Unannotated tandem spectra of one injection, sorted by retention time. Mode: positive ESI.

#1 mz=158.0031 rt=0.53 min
s [over 20%]: m/z 97.0081; 106.9924; 125.0028
m [5 to 20%]: m/z 78.9977
w [up to 5%]: m/z 111.9687; 158.0028

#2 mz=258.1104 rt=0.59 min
s [over 20%]: m/z 104.1074; 258.1102
m [5 to 20%]: m/z 86.0970; 125.0000; 184.0734

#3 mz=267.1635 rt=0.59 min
s [over 20%]: m/z 164.9203; 267.1631
m [5 to 20%]: m/z 135.0475
w [up to 5%]: m/z 111.0445; 119.0858; 132.1024; 133.1053; 161.0960; 165.0916; 179.1068; 203.1076; 207.1009; 221.1173; 249.1137

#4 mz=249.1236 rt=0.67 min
s [over 20%]: m/z 127.0756; 231.1130; 249.1261
m [5 to 20%]: m/z 203.1183; 216.0894; 231.1515
w [up to 5%]: m/z 187.1238; 188.0942; 231.0810

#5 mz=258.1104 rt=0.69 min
s [over 20%]: m/z 104.1075; 258.1099
m [5 to 20%]: m/z 86.0970; 125.0001; 184.0734

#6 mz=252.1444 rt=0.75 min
s [over 20%]: m/z 104.1075; 252.1432
m [5 to 20%]: m/z 132.1021
w [up to 5%]: m/z 86.0971

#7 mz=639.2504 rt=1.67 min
s [over 20%]: m/z 209.0921; 217.0972; 233.0925; 249.1234; 261.0872; 293.1136; 329.1342; 577.2495
m [5 to 20%]: m/z 150.0790; 165.1022; 187.0871; 189.1026; 190.1102; 203.1181; 219.0761; 234.1004; 247.1081; 267.1339; 275.1032; 311.1246; 533.2622; 559.2377

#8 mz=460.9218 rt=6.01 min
s [over 20%]: m/z 79.0219; 127.0393
m [5 to 20%]: m/z 78.0141; 92.0296; 100.0524; 163.0157
w [up to 5%]: m/z 87.0084; 105.0374; 135.0476; 158.0574; 178.0661; 236.0716; 241.0296; 268.0610; 460.9223

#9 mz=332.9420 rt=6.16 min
s [over 20%]: m/z 301.8997
m [5 to 20%]: m/z 220.9835; 222.9814; 332.9420
w [up to 5%]: m/z 289.8998

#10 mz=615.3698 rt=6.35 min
s [over 20%]: m/z 543.4164; 579.3929; 615.3701
m [5 to 20%]: m/z 246.2219; 248.2009; 401.3533; 525.4056

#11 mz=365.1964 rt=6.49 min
s [over 20%]: m/z 95.0497; 105.0705; 107.0860; 109.0654; 119.0858; 125.0601; 133.1012; 135.0807; 163.1120; 181.1227; 241.1229; 255.1384; 283.1337; 283.1696; 301.1441; 301.1801; 319.1548; 329.1387; 329.1756; 347.1490; 347.1862; 365.2000

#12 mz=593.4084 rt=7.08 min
s [over 20%]: m/z 246.2218; 525.4056; 557.4319
m [5 to 20%]: m/z 508.3790; 593.4170
w [up to 5%]: m/z 96.0812; 274.2165; 507.3951; 540.4045

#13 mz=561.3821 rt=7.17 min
s [over 20%]: m/z 246.2219; 525.4057
m [5 to 20%]: m/z 508.3789; 561.3821
w [up to 5%]: m/z 507.3949

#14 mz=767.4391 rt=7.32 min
s [over 20%]: m/z 461.3531; 669.4636; 767.4449
m [5 to 20%]: m/z 214.1590; 229.1837; 749.4371
w [up to 5%]: m/z 79.0551; 85.0656; 91.0551; 93.0707; 95.0498; 105.0706; 107.0865; 119.0860; 121.0653; 131.0864; 145.1020; 256.2070; 443.3082; 541.3229; 609.4449; 687.4768

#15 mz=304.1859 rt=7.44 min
s [over 20%]: m/z 286.1985; 286.7001; 304.1870
m [5 to 20%]: m/z 214.1590; 229.1827; 233.1046
w [up to 5%]: m/z 256.2059

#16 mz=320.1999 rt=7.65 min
s [over 20%]: m/z 302.2114; 302.7130; 320.1998
m [5 to 20%]: m/z 111.0444; 214.1590; 229.1824; 231.1798; 286.1984; 293.2061
w [up to 5%]: m/z 83.0498; 148.0756; 237.1800; 256.2054; 263.1953; 265.1310; 265.1929; 277.1922; 286.7000; 293.7077; 303.1587

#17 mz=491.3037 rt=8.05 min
s [over 20%]: m/z 455.3270
m [5 to 20%]: m/z 411.3373; 491.3039
w [up to 5%]: m/z 214.1590; 229.1826

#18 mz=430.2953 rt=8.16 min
s [over 20%]: m/z 93.0705; 95.0497; 95.0861; 96.0813; 107.0860; 109.0652; 112.0761; 119.0859; 326.2841; 386.3058; 430.2890
m [5 to 20%]: m/z 79.0549; 81.0705; 91.0548; 105.0704; 109.1014; 121.0651; 121.1013; 133.1012; 135.0805; 145.1012; 413.1965

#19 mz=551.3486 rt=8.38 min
s [over 20%]: m/z 229.1826; 489.3478; 551.3488
m [5 to 20%]: m/z 214.1592; 256.2060; 461.3082
w [up to 5%]: m/z 81.0705; 93.0703; 95.0861; 119.0860; 216.1752; 228.1746; 230.1900; 242.1907; 338.2850; 353.3076; 382.3091; 422.3425; 450.3362; 463.3683; 507.3578; 533.3367

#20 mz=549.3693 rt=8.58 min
s [over 20%]: m/z 461.3528; 549.3701
m [5 to 20%]: m/z 214.1590; 229.1825; 487.3689
w [up to 5%]: m/z 81.0706; 91.0549; 93.0705; 95.0497; 95.0863; 97.0654; 105.0704; 107.0861; 121.1015; 123.0807; 135.0811; 145.1015; 219.1879; 220.1332; 256.2058; 454.2977; 531.3589

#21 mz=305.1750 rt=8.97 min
s [over 20%]: m/z 81.0342; 93.0704; 95.0861; 107.0858; 109.0653; 119.0859; 121.1013; 133.1012; 159.1170; 163.1120; 185.1324; 205.1226; 213.1277; 231.1379; 245.1536; 259.1694; 287.1629; 305.1736
m [5 to 20%]: m/z 105.0703; 145.1016; 227.1435; 287.2013

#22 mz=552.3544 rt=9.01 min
s [over 20%]: m/z 79.0548; 81.0706; 93.0705; 95.0498; 95.0861; 105.0704; 107.0863; 109.0651; 109.1016; 119.0858; 121.1015; 131.0860; 133.1014; 135.0807; 145.1012; 147.1170; 159.1171; 165.1279; 171.1172; 184.0737; 433.2951; 534.3741

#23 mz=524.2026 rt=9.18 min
s [over 20%]: m/z 229.1826; 524.2025
m [5 to 20%]: m/z 214.1591; 256.2060
w [up to 5%]: m/z 184.0734; 201.1507; 216.1748; 228.1747; 242.1904; 270.2220; 338.2846; 382.2741; 396.2905

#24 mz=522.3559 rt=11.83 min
s [over 20%]: m/z 486.3793; 522.3561
m [5 to 20%]: m/z 160.0970; 232.1544; 331.2401
w [up to 5%]: m/z 81.0706; 85.1019; 95.0860; 104.1075; 145.0497; 192.1228

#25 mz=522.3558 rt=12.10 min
s [over 20%]: m/z 486.3793; 522.3561
m [5 to 20%]: m/z 160.0969; 232.1539; 331.2404
w [up to 5%]: m/z 81.0706; 83.0863; 95.0861; 97.1017; 104.1076; 109.1016; 117.0550; 145.0499; 192.1230

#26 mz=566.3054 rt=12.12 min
s [over 20%]: m/z 486.3795; 566.3047
m [5 to 20%]: m/z 160.0967; 226.9517; 232.1548
w [up to 5%]: m/z 81.0706; 90.9774; 95.0861; 97.1020; 104.1075; 105.0705; 131.0345; 151.0375; 158.9635; 284.8852

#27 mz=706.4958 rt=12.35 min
s [over 20%]: m/z 383.1407; 439.2036; 495.2664; 551.3291; 607.3915; 663.4534
m [5 to 20%]: m/z 327.0781

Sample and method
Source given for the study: environmental samples
Acquired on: Q Exactive
Preparation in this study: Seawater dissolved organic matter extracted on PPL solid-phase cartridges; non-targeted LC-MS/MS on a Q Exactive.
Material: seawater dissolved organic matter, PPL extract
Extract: PPL solid-phase extraction
Setting: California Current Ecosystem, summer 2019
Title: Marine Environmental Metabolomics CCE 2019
